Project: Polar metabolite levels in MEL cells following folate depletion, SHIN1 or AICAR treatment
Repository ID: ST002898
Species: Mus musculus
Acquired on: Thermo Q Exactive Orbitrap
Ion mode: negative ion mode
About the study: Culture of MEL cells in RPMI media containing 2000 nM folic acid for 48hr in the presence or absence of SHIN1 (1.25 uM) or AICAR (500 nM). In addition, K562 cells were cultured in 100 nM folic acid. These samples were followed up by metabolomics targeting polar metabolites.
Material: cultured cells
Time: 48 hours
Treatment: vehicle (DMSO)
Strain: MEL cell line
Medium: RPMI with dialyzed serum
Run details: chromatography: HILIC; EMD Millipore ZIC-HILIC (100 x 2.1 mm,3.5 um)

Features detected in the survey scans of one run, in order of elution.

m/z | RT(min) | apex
228.997 | 10.51 | 2.2e5
350.041 | 10.51 | 1.8e5
182.993 | 10.51 | 1.5e5
258.025 | 10.51 | 1.4e5
422.026 | 10.51 | 1.4e5
399.042 | 10.51 | 1.3e5
394.063 | 10.51 | 1.3e5
223.046 | 10.51 | 1.1e5
254.697 | 10.51 | 1.1e5
866.127 | 10.51 | 9.4e4
347.040 | 10.54 | 9.8e5
409.053 | 10.54 | 3.1e5
188.020 | 10.54 | 2.6e5
167.997 | 10.54 | 2.5e5
382.550 | 10.54 | 2.2e5
276.072 | 10.54 | 2.0e5
410.563 | 10.54 | 1.8e5
358.041 | 10.54 | 1.7e5
144.030 | 10.54 | 1.4e5
310.988 | 10.54 | 1.4e5
432.558 | 10.54 | 1.3e5
135.971 | 10.54 | 1.1e5
228.051 | 10.54 | 1.0e5
402.068 | 10.54 | 9.3e4
224.023 | 10.54 | 8.6e4
377.016 | 10.58 | 7.5e5
395.027 | 10.58 | 5.9e5
369.031 | 10.58 | 2.4e5
242.030 | 10.58 | 2.0e5
245.971 | 10.58 | 1.9e5
385.026 | 10.58 | 1.7e5
394.031 | 10.58 | 1.7e5
232.046 | 10.58 | 1.3e5
307.030 | 10.58 | 9.7e4
365.017 | 10.62 | 9.0e5
229.011 | 10.62 | 7.7e5
320.030 | 10.62 | 7.4e5
105.014 | 10.62 | 2.7e5
358.955 | 10.62 | 2.0e5
376.020 | 10.62 | 1.9e5
201.051 | 10.62 | 1.5e5
335.006 | 10.62 | 1.3e5
215.019 | 10.62 | 1.2e5
414.050 | 10.62 | 1.2e5
141.019 | 10.62 | 1.2e5
219.062 | 10.62 | 1.0e5
418.043 | 10.62 | 9.0e4
249.042 | 10.62 | 8.5e4
103.003 | 10.66 | 1.0e6
371.017 | 10.66 | 2.4e5
422.038 | 10.66 | 1.8e5
350.054 | 10.66 | 1.8e5
111.020 | 10.66 | 1.6e5
327.027 | 10.66 | 1.5e5
228.028 | 10.66 | 1.0e5
393.078 | 10.66 | 8.0e4
280.977 | 10.70 | 6.7e5
141.030 | 10.70 | 3.7e5
203.000 | 10.70 | 2.2e5
105.048 | 10.70 | 2.0e5
142.014 | 10.70 | 1.9e5
228.012 | 10.70 | 1.6e5
502.950 | 10.70 | 1.3e5
184.025 | 10.70 | 1.2e5
175.036 | 10.70 | 1.0e5
322.044 | 10.70 | 8.4e4
425.998 | 10.70 | 7.9e4
391.031 | 10.74 | 9.5e5
105.015 | 10.74 | 7.8e5
134.045 | 10.74 | 7.6e5
291.016 | 10.74 | 7.4e5
384.042 | 10.74 | 6.5e5
247.026 | 10.74 | 5.7e5
219.031 | 10.74 | 5.7e5
437.034 | 10.74 | 5.7e5
480.982 | 10.74 | 5.1e5
133.008 | 10.74 | 3.6e5
104.990 | 10.74 | 2.9e5
406.023 | 10.74 | 2.7e5
236.041 | 10.74 | 2.3e5
292.067 | 10.74 | 2.1e5
131.015 | 10.74 | 1.8e5
105.013 | 10.74 | 1.8e5
290.020 | 10.74 | 1.7e5
576.991 | 10.74 | 1.7e5
90.752 | 10.74 | 1.6e5
208.993 | 10.74 | 1.5e5
459.015 | 10.74 | 1.4e5
218.035 | 10.74 | 1.3e5
105.007 | 10.74 | 1.2e5
214.960 | 10.74 | 1.1e5
536.069 | 10.74 | 1.1e5
129.007 | 10.74 | 1.1e5
511.071 | 10.74 | 8.4e4
198.986 | 10.77 | 9.9e5
105.023 | 10.77 | 9.1e5
105.022 | 10.77 | 6.4e5
88.988 | 10.77 | 4.5e5
556.973 | 10.77 | 4.2e5
474.948 | 10.77 | 4.0e5
274.025 | 10.77 | 3.5e5
348.038 | 10.77 | 3.1e5
72.993 | 10.77 | 2.5e5
127.001 | 10.77 | 2.3e5
221.060 | 10.77 | 2.0e5
105.026 | 10.77 | 1.9e5
105.027 | 10.77 | 1.4e5
279.981 | 10.77 | 1.4e5
105.009 | 10.77 | 1.4e5
522.053 | 10.77 | 1.3e5
246.030 | 10.77 | 1.3e5
133.055 | 10.77 | 1.1e5
519.055 | 10.77 | 1.1e5
503.952 | 10.77 | 8.1e4
135.018 | 10.81 | 1.0e6
352.981 | 10.81 | 4.4e5
105.024 | 10.81 | 3.8e5
168.990 | 10.81 | 3.4e5
193.035 | 10.81 | 1.9e5
365.053 | 10.81 | 1.9e5
316.937 | 10.81 | 1.6e5
87.028 | 10.81 | 1.6e5
304.030 | 10.81 | 1.3e5
224.978 | 10.81 | 8.1e4
337.082 | 10.85 | 9.8e5
347.002 | 10.85 | 2.9e5
277.037 | 10.85 | 2.2e5
154.998 | 10.85 | 2.1e5
237.025 | 10.85 | 1.4e5
507.042 | 10.87 | 4.4e5
348.025 | 10.89 | 5.9e5
161.045 | 10.89 | 3.4e5
467.044 | 10.89 | 2.7e5
506.046 | 10.89 | 1.2e5
125.024 | 10.89 | 8.3e4
426.982 | 10.93 | 9.2e5
146.009 | 10.93 | 4.1e5
504.959 | 10.93 | 1.1e5
146.993 | 10.96 | 1.0e6
385.026 | 10.96 | 4.8e5
407.007 | 10.96 | 3.4e5
90.971 | 10.96 | 2.0e5
516.972 | 10.98 | 9.4e5
517.473 | 10.98 | 2.8e5
78.959 | 11.00 | 1.1e6
135.071 | 11.00 | 8.8e5
264.473 | 11.00 | 8.0e5
307.047 | 11.00 | 7.4e5
497.054 | 11.00 | 5.4e5
543.933 | 11.00 | 5.2e5
252.490 | 11.00 | 3.9e5
118.014 | 11.00 | 3.7e5
244.961 | 11.00 | 3.5e5
158.925 | 11.00 | 3.5e5
228.983 | 11.00 | 3.2e5
135.014 | 11.04 | 7.7e5
452.982 | 11.04 | 6.6e5
135.042 | 11.04 | 6.2e5
379.032 | 11.04 | 5.9e5
135.020 | 11.04 | 5.4e5
71.014 | 11.04 | 4.1e5
135.044 | 11.04 | 3.9e5
506.018 | 11.04 | 3.7e5
367.987 | 11.04 | 3.5e5
154.998 | 11.04 | 3.3e5
271.463 | 11.04 | 3.0e5
105.757 | 11.04 | 2.9e5
392.903 | 11.04 | 2.8e5
535.036 | 11.04 | 2.3e5
713.505 | 11.04 | 2.2e5
518.473 | 11.04 | 1.4e5
509.996 | 11.04 | 1.2e5
493.070 | 11.08 | 1.1e6
86.001 | 11.08 | 5.9e5
279.052 | 11.08 | 5.3e5
74.001 | 11.08 | 3.1e5
437.005 | 11.08 | 3.1e5
135.071 | 11.11 | 1.1e6
534.969 | 11.11 | 1.0e6
374.036 | 11.11 | 7.1e5
135.011 | 11.11 | 5.7e5
135.016 | 11.11 | 4.0e5
207.094 | 11.11 | 2.4e5
402.995 | 11.15 | 1.1e6
308.978 | 11.15 | 1.0e6
103.003 | 11.15 | 9.9e5
157.012 | 11.15 | 9.7e5
135.039 | 11.15 | 8.3e5
145.014 | 11.15 | 8.2e5
422.055 | 11.15 | 2.7e5
161.045 | 11.15 | 2.1e5
88.040 | 11.15 | 2.1e5
131.035 | 11.19 | 1.5e5
423.046 | 11.23 | 7.8e5
289.115 | 11.23 | 7.4e5
74.025 | 11.23 | 3.9e5
189.051 | 11.23 | 3.9e5
497.136 | 11.23 | 3.3e5
391.031 | 11.23 | 2.8e5
198.002 | 11.23 | 2.0e5
422.992 | 11.27 | 1.1e6
175.036 | 11.27 | 4.6e5
103.051 | 11.27 | 3.9e5
319.043 | 11.27 | 3.6e5
95.980 | 11.27 | 3.3e5
421.996 | 11.27 | 2.8e5
96.977 | 11.27 | 2.6e5
364.082 | 11.27 | 2.2e5
321.027 | 11.27 | 2.1e5
422.998 | 11.30 | 8.3e5
350.041 | 11.30 | 5.3e5
426.030 | 11.30 | 5.3e5
310.988 | 11.30 | 5.1e5
742.070 | 11.30 | 4.7e5
334.041 | 11.30 | 4.6e5
135.072 | 11.30 | 4.4e5
114.019 | 11.30 | 3.3e5
113.024 | 11.30 | 3.2e5
161.026 | 11.30 | 2.9e5
306.046 | 11.30 | 2.6e5
309.506 | 11.30 | 2.2e5
166.054 | 11.30 | 2.0e5
309.992 | 11.30 | 1.8e5
507.103 | 11.30 | 1.7e5
135.050 | 11.30 | 1.7e5
352.041 | 11.34 | 2.6e5
422.975 | 11.34 | 2.3e5
135.018 | 11.34 | 1.9e5
303.083 | 11.34 | 1.3e5
467.044 | 11.38 | 5.5e5
349.054 | 11.38 | 2.3e5
121.040 | 11.38 | 1.7e5
655.086 | 11.38 | 1.5e5
304.996 | 11.38 | 9.8e4
373.100 | 11.42 | 9.7e5
423.046 | 11.42 | 5.4e5
380.015 | 11.42 | 2.0e5
633.104 | 11.42 | 1.9e5
429.087 | 11.42 | 1.8e5
125.035 | 11.42 | 1.6e5
98.025 | 11.42 | 1.2e5
194.996 | 11.42 | 1.1e5
353.042 | 11.42 | 8.2e4
99.009 | 11.46 | 6.9e5
365.034 | 11.46 | 2.4e5
206.030 | 11.46 | 2.3e5
400.993 | 11.46 | 2.0e5
135.050 | 11.46 | 1.7e5
244.970 | 11.46 | 1.2e5
189.004 | 11.46 | 1.2e5
341.072 | 11.46 | 1.1e5
399.996 | 11.46 | 1.0e5
304.030 | 11.46 | 9.6e4
135.004 | 11.46 | 7.9e4
117.019 | 11.49 | 1.0e6
134.989 | 11.49 | 2.2e5
135.014 | 11.49 | 1.1e5
402.011 | 11.53 | 4.2e5
368.976 | 11.53 | 3.5e5
170.009 | 11.53 | 2.1e5
140.980 | 11.53 | 1.5e5
280.960 | 11.53 | 1.5e5
217.994 | 11.53 | 8.7e4
263.021 | 11.57 | 9.2e5
135.037 | 11.57 | 8.3e5
245.993 | 11.57 | 5.3e5
459.000 | 11.57 | 2.9e5
149.009 | 11.57 | 2.7e5
262.025 | 11.57 | 2.2e5
667.023 | 11.57 | 1.9e5
356.387 | 11.57 | 1.8e5
74.025 | 11.57 | 1.6e5
157.123 | 11.57 | 9.5e4
306.046 | 11.57 | 9.3e4
291.016 | 11.57 | 9.1e4
360.057 | 11.57 | 9.0e4
261.072 | 11.57 | 8.7e4
235.045 | 11.57 | 8.5e4
219.031 | 11.57 | 8.1e4
535.083 | 11.61 | 5.2e5
359.073 | 11.61 | 3.6e5
371.538 | 11.61 | 3.2e5
744.085 | 11.61 | 1.6e5
119.003 | 11.61 | 1.5e5
299.052 | 11.61 | 9.7e4
349.022 | 11.61 | 8.5e4
201.003 | 11.61 | 8.0e4
135.035 | 11.65 | 7.2e5
84.009 | 11.65 | 3.2e5
128.983 | 11.65 | 1.4e5
255.233 | 11.65 | 1.0e5
110.024 | 11.65 | 9.7e4
144.975 | 11.65 | 8.6e4
286.056 | 11.65 | 8.0e4
239.003 | 11.69 | 4.4e5
236.041 | 11.69 | 4.3e5
164.056 | 11.69 | 2.9e5
452.048 | 11.69 | 2.4e5
219.014 | 11.69 | 1.5e5
238.007 | 11.69 | 1.3e5
121.029 | 11.69 | 1.3e5
174.988 | 11.69 | 1.0e5
407.027 | 11.69 | 9.6e4
258.061 | 11.69 | 9.1e4
168.981 | 11.72 | 9.2e5
330.046 | 11.72 | 7.7e5
99.009 | 11.72 | 5.5e5
395.027 | 11.72 | 3.8e5
243.472 | 11.72 | 2.5e5
643.118 | 11.72 | 1.8e5
321.054 | 11.72 | 1.4e5
360.048 | 11.72 | 1.3e5
179.019 | 11.72 | 1.2e5
551.067 | 11.72 | 1.2e5
288.083 | 11.72 | 1.2e5
568.071 | 11.72 | 1.2e5
394.031 | 11.72 | 1.0e5
420.023 | 11.72 | 9.2e4
252.477 | 11.72 | 8.7e4
425.038 | 11.76 | 7.3e5
552.064 | 11.76 | 5.4e5
297.036 | 11.76 | 2.8e5
174.004 | 11.76 | 2.6e5
424.041 | 11.76 | 2.0e5
365.017 | 11.76 | 2.0e5
205.035 | 11.76 | 1.5e5
183.004 | 11.76 | 1.2e5
388.965 | 11.76 | 1.2e5
379.063 | 11.76 | 1.1e5
487.950 | 11.76 | 9.5e4
404.027 | 11.76 | 8.9e4
386.016 | 11.76 | 8.6e4
337.041 | 11.80 | 7.9e5
374.997 | 11.80 | 6.4e5
378.012 | 11.80 | 5.2e5
267.035 | 11.80 | 4.8e5
188.020 | 11.80 | 4.1e5
303.999 | 11.80 | 3.4e5
279.035 | 11.80 | 3.3e5
390.981 | 11.80 | 3.3e5
144.030 | 11.80 | 3.1e5
348.057 | 11.80 | 2.9e5
126.019 | 11.80 | 1.8e5
275.052 | 11.80 | 1.7e5
377.015 | 11.80 | 1.7e5
123.056 | 11.80 | 1.5e5
426.021 | 11.80 | 1.3e5
141.067 | 11.80 | 1.2e5
247.007 | 11.80 | 8.5e4
312.007 | 11.84 | 3.9e5
78.959 | 11.84 | 3.5e5
316.031 | 11.84 | 2.8e5
114.019 | 11.84 | 2.4e5
142.014 | 11.84 | 2.2e5
86.025 | 11.84 | 1.7e5
380.543 | 11.84 | 1.7e5
353.053 | 11.84 | 1.4e5
333.057 | 11.84 | 1.3e5
363.021 | 11.84 | 1.1e5
100.988 | 11.84 | 9.6e4
236.023 | 11.84 | 8.1e4
307.011 | 11.88 | 9.4e5
72.993 | 11.88 | 6.0e5
162.004 | 11.88 | 4.5e5
232.014 | 11.88 | 2.4e5
337.061 | 11.88 | 2.2e5
306.015 | 11.88 | 2.2e5
269.014 | 11.88 | 2.0e5
301.020 | 11.88 | 1.9e5
230.537 | 11.88 | 1.6e5
338.966 | 11.88 | 1.6e5
128.983 | 11.88 | 1.5e5
277.000 | 11.88 | 1.1e5
225.537 | 11.88 | 9.2e4
186.965 | 11.88 | 8.7e4
633.128 | 11.92 | 7.0e5
221.938 | 11.92 | 4.4e5
110.970 | 11.92 | 4.3e5
200.965 | 11.92 | 3.3e5
132.995 | 11.92 | 3.1e5
376.894 | 11.92 | 2.9e5
334.022 | 11.92 | 2.6e5
434.038 | 11.92 | 2.0e5
300.913 | 11.92 | 2.0e5
204.979 | 11.92 | 1.8e5
293.955 | 11.92 | 1.8e5
452.082 | 11.92 | 1.6e5
299.916 | 11.92 | 1.6e5
211.971 | 11.92 | 1.6e5
138.987 | 11.92 | 1.5e5
290.946 | 11.92 | 1.4e5
202.941 | 11.92 | 1.2e5
226.932 | 11.92 | 1.2e5
212.969 | 11.92 | 1.1e5
266.981 | 11.92 | 1.1e5
98.966 | 11.92 | 1.1e5
322.971 | 11.92 | 9.5e4
611.104 | 11.92 | 9.2e4
639.136 | 11.92 | 9.0e4
371.933 | 11.92 | 8.9e4
